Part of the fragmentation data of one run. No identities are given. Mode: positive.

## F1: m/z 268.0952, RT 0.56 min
136.0614	999
137.0454	194

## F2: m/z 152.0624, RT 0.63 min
89.0618	999
108.0380	307
108.0893	253
111.0254	362
121.0633	285
125.1325	450
128.0182	472
129.0038	318
135.0303	505
136.0115	231
136.0307	571
142.0457	373

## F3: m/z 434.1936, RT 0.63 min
84.0753	169
122.0260	107
127.0875	156
145.0437	107
159.0620	118
169.0918	118
201.0619	138
206.0922	131
244.1409	121
287.1351	142
392.1797	149
409.2144	118
432.2048	353
434.1884	999

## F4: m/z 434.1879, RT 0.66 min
127.0842	88
160.9831	90
177.1548	83
194.0854	128
215.1176	88
238.0875	78
247.1174	90
248.8704	83
257.2038	85
354.8582	80
389.1740	88
427.1491	85
432.2076	138
434.1921	999

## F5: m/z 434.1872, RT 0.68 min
146.0121	79
153.0425	125
159.0264	73
171.1455	98
186.1076	82
240.1743	106
243.0885	79
250.0469	79
252.0445	101
291.1947	101
304.1007	84
316.1844	87
410.0594	90
434.1894	999

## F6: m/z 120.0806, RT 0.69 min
103.0536	131
109.0628	57
120.0783	999

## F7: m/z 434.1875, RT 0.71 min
165.9621	79
169.1010	110
183.1100	84
184.0712	74
201.0702	74
202.0149	86
207.0594	89
270.9421	91
294.1183	93
314.8751	91
374.1570	77
388.1273	77
416.1436	103
434.1896	999

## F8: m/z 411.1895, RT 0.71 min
120.0835	112
135.9923	73
163.0609	180
229.0600	90
234.0309	73
250.1232	125
295.0905	92
308.3721	95
329.0491	77
347.1836	70
349.0710	86
360.9496	64
374.0385	64
411.1844	999

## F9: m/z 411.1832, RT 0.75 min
86.0599	46
127.0770	46
149.0626	44
166.0854	105
167.0876	83
171.0287	49
239.0998	53
253.0612	44
260.0089	42
280.1698	55
337.3311	42
361.0149	52
409.2469	46
411.1839	999

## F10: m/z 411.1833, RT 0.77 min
116.0706	40
120.0781	101
121.0821	46
124.9888	48
166.0808	61
209.0887	38
253.1111	59
255.0411	51
331.2156	50
332.1333	51
384.0734	45
388.0080	51
405.3529	42
411.1856	999

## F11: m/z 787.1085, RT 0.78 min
272.9670	24
274.9311	29
289.9423	47
311.9442	27
393.9692	71
475.9988	35
477.9888	41
540.0035	122
558.0156	59
621.9412	25
622.0265	999
623.0306	120
624.0114	23
709.5321	37

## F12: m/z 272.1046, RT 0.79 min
109.0783	460
116.0705	440
130.0906	579
166.0808	779
174.9051	579
188.0416	779
188.0866	480
189.1020	480
194.9392	500
235.1074	799
253.1170	999
257.1007	539
262.0474	579
266.9060	559

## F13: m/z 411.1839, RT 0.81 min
126.0550	112
128.0687	34
138.9944	33
159.1095	40
166.0880	69
167.0679	28
182.0750	36
192.0540	37
229.1225	30
250.1269	29
253.0983	42
329.9748	40
333.1198	34
411.1834	999

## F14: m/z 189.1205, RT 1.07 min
75.0582	48
86.0952	599
103.0551	24
116.1066	29
129.0560	57
129.1050	31
132.1012	462
142.1293	44
143.1184	999
144.1211	59
166.0461	64
171.1107	44
177.1031	35
189.1232	441

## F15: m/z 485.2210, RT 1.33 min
153.0245	91
213.0210	84
263.0466	84
296.1234	87
308.0777	87
371.1628	87
394.9803	101
400.1369	91
408.0789	148
437.2094	114
448.6745	114
449.0629	94
483.2274	135
485.2206	999

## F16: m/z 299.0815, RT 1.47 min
119.0400	61
136.0619	999
137.0622	59
140.0576	68
142.0481	79
152.0506	74
237.0733	92
237.9284	85
238.0930	77
257.1690	74
268.1024	83
275.0804	72
283.1786	81
299.0803	142

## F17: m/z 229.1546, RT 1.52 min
86.0953	147
113.1077	44
116.0674	46
142.9656	41
146.9271	37
150.0970	56
152.0683	36
164.9970	37
167.0800	41
167.1171	36
181.9425	41
210.1255	37
219.0509	90
229.1522	999

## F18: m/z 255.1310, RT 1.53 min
84.0779	58
85.0858	62
126.0532	64
131.0698	80
132.0830	60
141.0017	58
148.1119	524
149.1119	64
154.0858	62
175.1229	999
219.1168	86
233.0324	115
237.1254	228
255.1337	110

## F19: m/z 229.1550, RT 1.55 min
84.0808	291
86.0950	999
132.0011	378
135.9428	349
140.9908	155
153.9533	194
154.0228	262
163.1111	330
165.0215	194
176.0742	175
181.9487	543
187.9573	155
201.0314	252
204.9664	330

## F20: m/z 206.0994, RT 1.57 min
115.0529	25
118.0633	91
132.0798	33
142.0631	26
143.0714	26
144.0818	63
146.0602	294
147.0621	34
159.0928	51
170.0572	36
188.0706	999
189.0743	183

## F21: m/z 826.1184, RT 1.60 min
188.0698	146
205.0914	171
266.9258	82
308.8529	75
333.9481	68
392.0636	78
496.4264	75
560.0187	82
601.6141	75
622.0290	999
625.0654	75
660.5659	64
682.4493	78
810.1096	73

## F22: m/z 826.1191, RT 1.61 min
188.0692	265
205.0548	57
205.0967	158
351.9610	42
356.1003	65
393.9668	54
395.9634	45
465.3212	60
539.9958	93
558.0140	47
622.0294	999
623.0379	140
624.0347	45
728.7588	47

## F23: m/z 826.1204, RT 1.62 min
147.0670	67
188.0705	119
205.0974	288
212.9130	56
349.9639	55
409.7312	60
460.1457	46
540.0098	44
587.5759	41
590.0324	48
622.0276	999
623.0219	101
634.8544	52
733.1234	52

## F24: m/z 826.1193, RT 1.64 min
170.0547	49
170.0789	40
188.0707	235
205.0986	212
206.1073	47
243.9386	49
245.9355	48
247.9348	39
477.9853	51
539.9926	61
559.5629	38
622.0280	999
623.0325	80
771.2428	46

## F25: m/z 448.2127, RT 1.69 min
169.0979	79
188.0731	81
195.0620	79
204.0973	109
221.0374	106
243.1332	76
244.0933	90
247.0650	81
279.0690	76
346.1589	95
365.0269	92
367.9608	133
406.1977	92
448.2070	999

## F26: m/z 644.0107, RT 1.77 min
141.1028	90
146.0597	106
151.0732	106
250.9481	97
312.9563	77
320.0632	103
329.0392	81
406.1316	106
443.1770	77
452.8215	77
485.0283	84
523.5634	90
641.1387	81
644.0105	999

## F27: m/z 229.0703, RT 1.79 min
86.0946	677
114.0514	97
116.0714	999
126.0920	121
129.0523	67
129.0940	97
132.1010	85
164.1046	88
187.0919	94
194.1377	103
201.0074	76
211.1050	109
224.0101	73
229.0728	219

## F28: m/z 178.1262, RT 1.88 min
75.0540	294
91.0557	294
105.0681	210
119.0469	999
131.0015	210
134.0924	210
151.0864	193
167.0849	235
172.0804	302

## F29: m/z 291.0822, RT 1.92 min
84.0803	21
231.0826	30
289.0873	999
291.0835	160

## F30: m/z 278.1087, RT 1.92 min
116.0670	109
118.0619	97
130.0453	97
185.1098	142
190.1003	127
218.1101	94
226.0802	116
231.1137	543
245.1216	165
256.0151	131
261.2256	101
274.0715	94
275.1148	109
276.1136	999

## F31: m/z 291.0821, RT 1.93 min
231.0809	115
289.0887	999

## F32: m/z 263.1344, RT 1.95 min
234.0890	27
261.1308	999
263.1354	256

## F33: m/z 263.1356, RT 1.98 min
261.1303	999
263.1358	361

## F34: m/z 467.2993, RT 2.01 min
86.0957	80
175.1281	98
229.1549	999
230.1568	358
235.0889	101
278.0058	82
291.0043	80
311.9312	77
371.0806	80
373.1492	93
375.1912	87
395.0245	85
407.4865	74
418.1105	87

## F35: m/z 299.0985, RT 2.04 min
99.0997	29
119.0338	42
136.0610	999
137.0678	132
138.1287	37
163.0403	63
167.9706	30
203.0929	28
218.0809	28
227.0673	30
254.1031	28
283.1871	40
297.1577	40
299.1011	37

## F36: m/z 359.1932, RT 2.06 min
86.0717	31
90.0600	31
95.0511	32
142.0208	33
243.1413	31
249.1751	38
267.1802	151
290.1080	30
295.1749	57
313.1843	117
335.0965	37
342.2097	41
357.2206	45
359.1919	999

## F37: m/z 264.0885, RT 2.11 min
86.0597	999
87.0427	71
87.0589	139
120.0496	77
145.0477	75
150.0562	66
173.1275	53
181.9966	66
182.0221	55
190.1019	90
194.0876	64
211.0819	53
243.1364	53
245.0809	62

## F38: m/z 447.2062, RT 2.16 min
103.0473	112
112.0576	116
130.0846	119
143.1190	164
169.0595	123
171.0805	153
183.0737	153
211.9827	116
217.1040	112
243.1339	184
245.1095	123
293.1582	147
332.2023	116
447.2110	999

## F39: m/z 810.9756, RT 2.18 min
128.0688	182
138.0539	408
168.0638	172
170.0803	634
188.0914	999
189.0926	90
204.0849	102
218.0667	193
236.0774	74
405.1504	153
421.1479	116
423.1617	104
608.2307	449
609.2260	76

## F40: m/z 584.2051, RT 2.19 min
175.1495	122
177.0311	204
229.1424	119
231.0415	141
325.0983	354
326.0361	116
335.9989	116
391.1101	150
408.0746	128
448.1509	116
454.1395	116
455.1369	191
582.2744	141
584.2057	999

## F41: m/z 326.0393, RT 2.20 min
132.0816	126
232.0422	102
233.0376	186
234.0476	105
252.9848	118
261.0311	144
264.0017	139
279.9987	417
283.1738	118
295.0206	115
305.8501	110
308.0270	231
309.0247	176
326.0398	999

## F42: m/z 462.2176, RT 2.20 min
128.0886	81
133.0829	75
230.1454	85
242.0532	73
249.0688	77
280.1252	106
288.1487	87
312.1381	75
337.1694	83
342.1228	77
343.1756	108
381.1227	75
418.2361	75
462.2135	999

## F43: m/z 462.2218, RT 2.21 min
90.0584	103
119.0750	136
155.0379	100
159.0556	233
229.1037	151
230.0767	97
316.0959	103
317.1428	118
359.0874	121
378.0820	145
406.1995	188
453.6897	97
460.2261	118
462.2198	999

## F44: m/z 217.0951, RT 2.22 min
86.0986	101
113.9857	129
120.0833	107
128.9664	88
133.9226	85
135.1186	79
143.0724	94
144.0828	999
165.0857	72
171.0615	110
173.0842	170
173.1031	94
192.9461	63
198.1151	82

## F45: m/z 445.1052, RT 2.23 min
121.0821	73
141.1030	76
233.0767	119
241.0680	89
289.1288	99
344.1875	74
363.1580	182
365.1456	393
366.1675	80
379.1924	99
383.1493	73
427.1494	71
443.1609	191
445.1044	999

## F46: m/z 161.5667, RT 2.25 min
100.9922	101
113.0340	148
126.0461	308
132.0666	101
135.0451	120
136.0493	95
138.0429	90
139.0506	884
145.0182	134
148.0561	999
149.0566	87
151.0593	87
153.9604	81
158.0339	81

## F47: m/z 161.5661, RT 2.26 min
100.0266	111
100.9895	132
113.0364	120
117.0392	85
119.0006	87
126.0437	604
135.0462	122
136.0471	78
137.0109	113
139.0516	722
139.1855	87
145.0169	164
148.0574	999
158.1590	71

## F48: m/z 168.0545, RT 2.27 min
117.0373	27
123.0943	44
126.0434	44
133.0344	27
134.0310	30
135.0461	43
139.0514	107
146.0455	52
147.0358	81
148.0557	258
151.0230	24
155.0482	46
163.0241	28
168.0547	999

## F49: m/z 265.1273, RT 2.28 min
103.0376	373
103.0765	131
113.0536	72
120.0806	999
163.0552	87
172.9511	74
206.0391	70
211.0572	70
219.1496	142
222.1098	70
235.0923	74
241.0089	74
255.1510	76
261.0785	100

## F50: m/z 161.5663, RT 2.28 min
100.0318	124
100.9904	128
105.0043	94
113.0362	94
118.9989	126
126.0440	385
130.0504	106
135.0476	179
136.0533	59
139.0506	999
145.0158	138
148.0563	484
149.0512	69
152.0203	108

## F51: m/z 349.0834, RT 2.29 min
89.0574	24
133.0141	31
170.0564	22
177.0428	76
195.0518	59
203.0583	21
207.0533	23
219.0479	30
221.0693	87
237.0653	25
247.0798	32
291.0751	125
347.1700	30
349.0839	999

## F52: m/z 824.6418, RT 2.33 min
126.0523	127
128.0691	220
138.0541	401
146.0780	168
150.0544	139
168.0627	165
170.0802	702
188.0911	999
189.0901	103
218.0668	193
405.1586	150
421.1559	97
608.2340	363
650.2408	125

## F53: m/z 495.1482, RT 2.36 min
131.0694	15
198.1176	18
221.0735	29
239.0858	25
253.1048	15
287.1471	15
327.0860	16
375.1986	121
413.2065	15
415.1870	27
472.1305	21
493.1734	35
493.2206	20
495.1487	999

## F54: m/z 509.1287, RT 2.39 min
154.0416	37
166.0223	37
262.0877	42
281.1734	41
309.1867	47
354.0853	40
378.7747	39
407.1308	38
429.1717	999
430.1680	107
431.1771	92
445.4486	38
507.2354	59
509.1324	283

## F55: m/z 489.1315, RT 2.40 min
163.0264	70
187.1096	67
233.0751	92
277.0927	124
279.1337	74
349.1940	131
365.1625	80
393.2088	418
407.1886	999
408.1879	75
409.1857	391
410.1722	77
487.1687	65
489.1299	600

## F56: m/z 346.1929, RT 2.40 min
89.0593	408
90.0630	49
133.0844	415
134.0898	36
177.1126	198
186.1280	34
201.1197	96
214.1150	42
221.1399	32
239.1470	62
327.2007	999
328.2057	228
329.2116	39
344.2300	46

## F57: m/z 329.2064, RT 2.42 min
89.0591	838
90.0629	42
107.0696	33
133.0854	999
134.0883	99
177.1115	410
178.1154	54
195.1223	25
221.1372	78
239.1487	81
283.1739	73
327.2010	977
329.2055	45

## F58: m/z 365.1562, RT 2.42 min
305.1562	115
363.1620	999
365.1567	940

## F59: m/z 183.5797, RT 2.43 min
100.9902	68
119.0010	55
126.0432	139
135.0483	44
139.0513	391
143.0019	29
145.0128	60
148.0569	228
148.0882	33
152.0569	42
161.0150	29
161.0649	999
163.0256	168
181.0415	73

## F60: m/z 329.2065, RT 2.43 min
87.0437	22
89.0591	843
90.0626	47
107.0700	31
133.0853	999
134.0885	98
177.1118	415
178.1147	45
195.1217	23
221.1375	83
239.1487	69
283.1743	71
327.2009	964
329.2065	42

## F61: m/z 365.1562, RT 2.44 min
305.1559	112
306.1606	21
363.1622	999
365.1579	133

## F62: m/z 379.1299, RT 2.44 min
163.0281	21
207.0545	26
233.0729	25
251.0793	29
265.0960	20
277.0933	75
319.1357	168
321.1217	35
377.1420	999
379.1318	400

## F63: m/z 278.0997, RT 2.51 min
101.1063	73
123.0568	112
136.0869	80
147.0692	121
149.0431	73
160.0872	96
161.0863	166
171.1036	99
179.0037	77
183.0796	102
232.0930	128
247.1121	96
269.1224	128
278.1006	999

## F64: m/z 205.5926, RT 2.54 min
126.0416	75
139.0514	280
145.0164	64
148.0589	151
161.0658	667
163.0266	240
174.0741	104
181.0376	98
183.0777	999
189.0456	149

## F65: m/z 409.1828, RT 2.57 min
349.1826	129
350.1867	21
407.1885	999
409.1870	105

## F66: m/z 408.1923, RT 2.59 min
349.1826	552
350.1878	73
408.1924	999

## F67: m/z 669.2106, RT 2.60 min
89.0587	49
103.0386	258
156.0111	362
157.0117	66
207.1216	39
235.1145	94
271.0314	999
272.0332	170
273.0331	125
279.1461	56
353.1831	163
354.1826	37
399.1834	768
400.1955	152

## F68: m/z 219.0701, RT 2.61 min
87.0462	34
126.0425	77
139.0493	71
146.0403	98
148.0569	76
151.1316	25
155.0468	39
159.1727	25
161.0672	105
168.0565	216
181.0638	132
187.1324	26
190.0649	282
219.0694	999

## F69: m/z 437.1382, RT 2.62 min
203.0588	29
207.0528	17
233.0717	28
265.0966	32
330.1529	17
335.0993	15
335.1347	24
379.1296	68
380.1334	21
419.1239	17
421.1907	26
435.1388	16
435.2151	173
437.1390	999

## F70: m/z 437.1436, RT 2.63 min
166.8799	41
177.0458	53
195.0490	53
249.1228	49
263.1243	44
265.0937	56
278.1105	72
302.1365	42
321.1216	56
337.1142	45
379.1184	49
380.1429	42
435.2170	342
437.1378	999

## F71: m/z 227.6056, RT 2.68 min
139.0505	97
145.0166	222
148.0564	119
161.0642	352
163.0266	123
174.0714	51
180.1026	121
181.0375	121
183.0774	573
189.0433	199
205.0917	999
207.0558	407
208.0946	66
225.0612	82

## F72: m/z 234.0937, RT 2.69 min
139.0519	81
147.0405	53
161.0630	159
168.0598	33
174.0752	72
181.0636	63
183.0778	89
196.0839	41
203.0769	35
205.0195	88
205.0883	157
207.0525	83
213.0748	54
234.0936	999

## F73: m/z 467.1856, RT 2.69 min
349.1848	42
407.1890	172
408.1902	28
465.1937	999
467.1907	99

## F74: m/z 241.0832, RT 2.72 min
139.0520	102
146.0414	37
152.0572	39
161.0644	70
168.0517	104
177.0455	57
183.0783	52
190.0673	229
203.0752	102
207.0514	40
212.0820	187
213.0846	41
218.0836	80
241.0827	999

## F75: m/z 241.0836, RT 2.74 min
126.0462	68
139.0473	77
146.0416	106
146.1470	58
155.0468	77
163.0229	65
168.0560	197
181.0615	154
183.0754	93
190.0659	70
191.0541	68
203.0786	138
212.0811	434
241.0855	999

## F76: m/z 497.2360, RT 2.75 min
129.0521	6
166.9946	6
221.0988	6
255.1534	6
271.0684	5
291.1794	6
319.0494	6
435.2034	6
435.6942	7
436.1671	6
459.2863	12
495.1682	10
495.2400	9
497.2370	999

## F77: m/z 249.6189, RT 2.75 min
139.0520	102
145.0145	83
161.0652	289
163.0275	317
174.0710	72
181.0373	166
183.0786	168
189.0439	137
196.0858	67
205.0890	242
207.0544	431
225.0663	94
227.1044	999
233.0706	344

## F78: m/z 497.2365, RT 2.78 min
437.2349	125
438.2392	20
495.2408	999
497.2389	129

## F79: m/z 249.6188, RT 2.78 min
89.0599	94
139.0508	122
145.0157	190
161.0632	287
163.0258	231
174.0706	195
181.0386	104
183.0753	211
189.0426	215
205.0907	425
207.0540	513
227.1046	999
228.1021	83
233.0681	281

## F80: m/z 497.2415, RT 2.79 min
437.2350	116
438.2397	24
495.2411	999
497.2415	83

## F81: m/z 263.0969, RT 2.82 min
107.0189	64
139.0495	112
146.0416	89
161.0661	221
168.0497	82
181.0656	161
183.0796	106
203.0777	118
212.0816	274
225.0865	141
234.0972	193
235.1026	66
240.0932	144
263.0968	999

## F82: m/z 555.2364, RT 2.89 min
182.0771	38
207.0530	26
251.0797	43
365.1466	34
389.1651	22
425.1940	22
437.2422	51
495.2406	240
496.2496	69
497.2308	22
553.2468	999
555.2395	915

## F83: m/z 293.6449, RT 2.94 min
145.0172	211
161.0644	218
163.0280	334
183.0788	223
189.0430	220
196.0847	230
207.0542	428
218.0988	162
227.1036	170
233.0688	247
249.1180	345
251.0796	487
271.1304	999
277.0947	341

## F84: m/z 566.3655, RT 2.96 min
87.0438	26
89.0593	300
133.0855	329
134.0889	24
177.1119	145
221.1373	43
265.1650	27
293.1427	39
309.1907	22
547.3329	655
548.3353	161
549.3401	36
564.3592	999
566.3641	52

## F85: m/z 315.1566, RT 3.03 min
145.0165	30
161.0648	31
163.0272	42
174.0704	35
189.0446	47
196.0853	33
207.0532	65
218.0999	39
233.0683	58
251.0797	95
271.1302	29
277.0947	63
293.1435	116
315.1568	999

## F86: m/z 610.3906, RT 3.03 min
87.0439	25
89.0593	251
133.0855	270
177.1119	107
221.1378	33
315.1579	24
591.3592	424
592.3626	130
593.3647	26
608.3860	999
610.3901	67

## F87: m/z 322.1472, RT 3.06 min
89.0582	147
126.0946	67
136.0742	121
164.0692	476
168.0554	221
181.0645	132
182.0793	265
196.0866	94
207.0533	84
247.1004	71
249.1183	72
270.1235	90
279.1103	84
322.1447	999

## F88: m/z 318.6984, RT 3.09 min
80.0539	142
87.0435	44
89.0592	999
102.0673	239
111.0728	56
124.0803	247
133.0853	978
134.0887	52
146.0939	125
155.0992	272
164.1044	46
177.1118	422
199.1253	65
221.1383	95

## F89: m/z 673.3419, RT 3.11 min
613.3413	145
614.3441	37
671.3473	999
673.3422	474

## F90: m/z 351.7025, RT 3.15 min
87.0433	39
89.0591	999
90.0615	43
133.0854	654
134.0886	50
144.0769	636
166.0900	645
177.1113	308
178.1164	37
188.1035	392
210.1167	161
221.1384	105
232.1307	67
283.1732	60

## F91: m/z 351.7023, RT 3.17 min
89.0591	999
90.0614	43
122.0630	36
133.0848	456
134.0878	50
144.0768	483
166.0898	367
175.0962	43
177.1110	241
188.1034	235
210.1159	85
221.1376	99
232.1319	64
283.1772	68

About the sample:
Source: Homo sapiens
Mass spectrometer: maXis
Study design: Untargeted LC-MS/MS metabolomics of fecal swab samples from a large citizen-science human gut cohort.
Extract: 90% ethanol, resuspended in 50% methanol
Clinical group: unhealthy (not otherwise specified)
Material: feces
Project: AmericanGut3K dataset
